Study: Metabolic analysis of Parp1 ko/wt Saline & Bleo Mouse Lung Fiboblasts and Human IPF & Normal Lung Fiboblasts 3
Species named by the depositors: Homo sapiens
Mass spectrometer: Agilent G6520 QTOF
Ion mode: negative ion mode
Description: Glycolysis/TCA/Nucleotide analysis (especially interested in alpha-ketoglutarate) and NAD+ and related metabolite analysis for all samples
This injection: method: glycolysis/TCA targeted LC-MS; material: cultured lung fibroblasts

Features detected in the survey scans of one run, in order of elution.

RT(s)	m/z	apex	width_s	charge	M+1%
769	409.046	7.6e2	19	-	-
769	238.966	7.2e2	22	-	-
770	303.001	1.8e3	14	-	-
771	258.985	9.1e2	53	-	-
771	526.980	8.8e2	11	-	-
772	327.044	2.3e3	26	-	-
772	258.846	8.1e2	26	-	-
772	224.933	7.7e2	31	-	-
773	378.104	1.0e3	7	-	-
774	444.895	7.3e2	13	-	-
775	581.961	7.2e2	19	-	-
776	179.055	1.7e3	16	-	-
776	280.897	1.0e3	8	-	-
776	338.930	9.3e2	13	-	-
776	983.990	8.8e2	11	-	-
776	444.901	7.2e2	23	-	-
777	171.137	1.0e3	18	-	-
778	968.000	1.2e3	66	-	-
778	200.888	1.1e3	27	-	-
778	227.202	9.6e2	22	-	-
779	378.102	1.3e3	17	1	32
779	254.958	9.2e2	28	-	-
779	196.053	8.3e2	7	-	-
780	437.073	2.1e3	21	1	18
780	605.996	1.7e3	133	-	-
780	286.060	1.4e3	16	-	-
780	340.993	8.9e2	8	-	-
781	154.944	1.8e3	66	-	-
781	180.926	8.6e2	7	-	-
781	296.924	7.4e2	9	-	-
781	235.176	7.4e2	32	-	-
782	171.101	1.1e3	78	-	-
782	299.003	8.6e2	17	-	-
783	307.066	8.6e2	12	-	-
787	246.897	9.4e2	43	-	-
788	227.199	1.3e3	53	-	-
788	193.055	8.9e2	19	-	-
789	940.003	9.5e2	15	-	-
789	856.982	9.1e2	14	-	-
789	728.994	8.6e2	4	-	-
790	254.960	7.4e2	29	-	-
791	390.099	1.2e3	13	-	-
791	344.934	8.0e2	12	-	-
792	352.859	9.6e2	20	-	-
793	113.991	7.1e2	30	-	-
794	143.106	1.4e3	74	-	-
794	337.010	1.2e3	18	-	-
794	130.087	8.3e2	38	-	-
795	147.029	2.2e3	15	-	-
795	102.019	1.4e3	15	-	-
795	83.013	9.3e2	24	-	-
795	1005.970	9.3e2	93	1	29
796	347.023	2.0e3	20	-	-
796	197.005	1.1e3	16	-	-
796	286.974	9.2e2	24	-	-
796	157.005	9.1e2	14	-	-
796	270.943	9.0e2	12	-	-
796	71.014	8.9e2	17	-	-
797	130.019	1.0e3	16	-	-
797	262.933	8.8e2	10	-	-
797	194.988	8.6e2	11	-	-
797	124.987	7.6e2	16	-	-
798	85.029	2.4e3	21	-	-
798	255.008	2.0e3	15	-	-
798	232.984	1.8e3	20	-	-
798	257.033	1.3e3	9	-	-
798	234.980	1.2e3	16	-	-
798	276.943	8.3e2	19	-	-
798	101.023	7.5e2	30	-	-
800	156.965	1.3e3	24	-	-
800	274.140	7.7e2	10	-	-
800	368.981	7.6e2	12	-	-
800	320.969	7.2e2	9	-	-
801	230.980	1.1e3	11	-	-
801	246.898	1.1e3	20	-	-
802	193.051	8.0e2	20	-	-
803	984.002	1.1e3	23	-	-
803	257.028	9.9e2	8	-	-
804	73.029	1.0e3	19	-	-
804	263.010	8.9e2	23	-	-
804	386.941	7.4e2	22	-	-
805	121.031	1.2e3	30	-	-
805	262.928	7.7e2	16	-	-
806	238.886	1.1e3	60	-	-
806	171.137	1.1e3	33	-	-
806	131.083	8.2e2	35	-	-
806	180.931	7.0e2	26	-	-
807	273.036	2.1e3	12	-	-
807	299.003	8.6e2	8	-	-
807	129.091	8.3e2	21	-	-
807	253.217	7.8e2	12	-	-
808	406.094	1.3e3	13	-	-
808	116.033	7.9e2	16	-	-
809	382.050	1.6e3	13	-	-
809	346.073	9.4e2	10	-	-
809	304.856	9.3e2	54	-	-
809	384.049	7.6e2	11	-	-
810	320.972	8.3e2	14	-	-
810	1080.005	7.2e2	23	-	-
811	246.897	1.3e3	30	-	-
811	724.494	7.3e2	10	-	-
812	325.096	1.0e3	17	-	-
812	94.979	7.1e2	142	-	-
812	124.008	7.0e2	28	-	-
813	281.248	1.3e3	71	-	-
813	304.856	8.7e2	29	-	-
814	152.938	2.2e3	114	-	-
814	261.061	7.3e2	9	-	-
814	116.069	7.1e2	30	-	-
816	241.217	1.7e3	181	-	-
816	258.846	1.1e3	14	-	-
817	451.087	1.7e3	26	-	-
817	188.939	1.2e3	55	-	-
817	227.202	1.0e3	7	-	-
818	226.012	1.1e3	13	-	-
818	280.975	7.8e2	13	-	-
819	176.040	1.1e3	40	-	-
819	747.496	8.3e2	41	-	-
820	145.097	3.1e3	56	-	-
820	723.494	1.9e3	73	-	-
820	193.048	1.2e3	15	-	-
820	227.100	1.1e3	7	-	-
820	258.849	1.1e3	9	-	-
821	363.072	1.1e3	23	-	-
821	150.884	7.9e2	7	-	-
822	437.072	2.4e3	27	-	-
823	719.464	2.0e3	43	-	-
823	198.892	1.4e3	99	-	-
823	200.889	1.1e3	48	-	-
823	436.076	7.3e2	16	-	-
824	171.135	9.7e2	4	-	-
824	230.916	7.2e2	16	-	-
825	226.009	8.7e2	7	-	-
826	154.944	2.1e3	43	-	-
826	257.047	7.2e2	11	-	-
827	258.847	1.1e3	22	-	-
828	721.479	2.0e3	42	1	48
828	171.137	1.9e3	10	-	-
828	720.468	1.1e3	43	-	-
828	281.250	9.9e2	8	-	-
828	1176.234	9.3e2	10	-	-
828	254.959	7.5e2	7	-	-
830	333.059	1.8e3	14	-	-
830	284.267	1.3e3	204	-	-
830	269.244	7.3e2	19	-	-
832	171.103	1.1e3	14	-	-
833	724.499	1.1e3	31	-	-
833	393.083	7.0e2	16	-	-
834	247.038	1.3e3	20	-	-
834	699.493	1.2e3	64	-	-
837	235.178	7.4e2	43	-	-
838	256.850	1.3e3	93	-	-
838	135.029	1.2e3	22	-	-
838	204.004	9.1e2	15	-	-
838	121.030	7.7e2	17	-	-
839	168.027	1.7e3	14	-	-
839	208.071	8.5e2	57	-	-
839	230.916	7.6e2	11	-	-
840	232.922	1.7e3	18	-	-
840	238.884	9.2e2	16	-	-
840	693.448	7.6e2	23	1	55
841	152.882	8.1e2	43	-	-
842	697.477	1.4e3	49	1	43
842	208.936	8.8e2	9	-	-
843	696.466	1.5e3	38	-	-
843	254.957	1.0e3	11	-	-
843	208.932	8.2e2	24	-	-
844	111.016	2.5e3	12	-	-
845	857.974	1.2e3	69	-	-
845	305.019	1.0e3	7	-	-
845	299.004	7.7e2	21	-	-
845	700.499	7.3e2	43	1	64
847	261.055	1.1e3	22	-	-
847	327.886	7.9e2	6	-	-
848	982.317	7.4e2	9	-	-
850	269.927	1.8e3	15	-	-
850	136.891	1.8e3	30	-	-
850	253.216	9.2e2	51	-	-
850	135.894	8.8e2	31	-	-
851	213.967	2.7e3	18	-	-
851	388.971	2.4e3	13	-	-
851	446.930	9.6e2	8	-	-
852	194.004	1.5e3	16	-	-
852	191.011	1.2e3	5	-	-
852	259.976	1.1e3	8	-	-
852	390.968	1.0e3	13	-	-
852	565.971	9.4e2	11	-	-
854	508.012	1.8e3	11	-	-
854	581.954	8.1e2	27	-	-
854	856.980	7.7e2	89	-	-
854	827.992	7.6e2	7	-	-
855	464.049	2.8e3	11	1	23
855	663.031	1.9e3	11	-	-
855	325.006	1.5e3	11	-	-
855	135.030	1.4e3	30	-	-
855	543.989	9.4e2	11	-	-
855	480.019	8.6e2	9	-	-
855	247.947	8.5e2	17	-	-
855	840.037	7.8e2	10	-	-
856	303.023	2.4e3	13	-	-
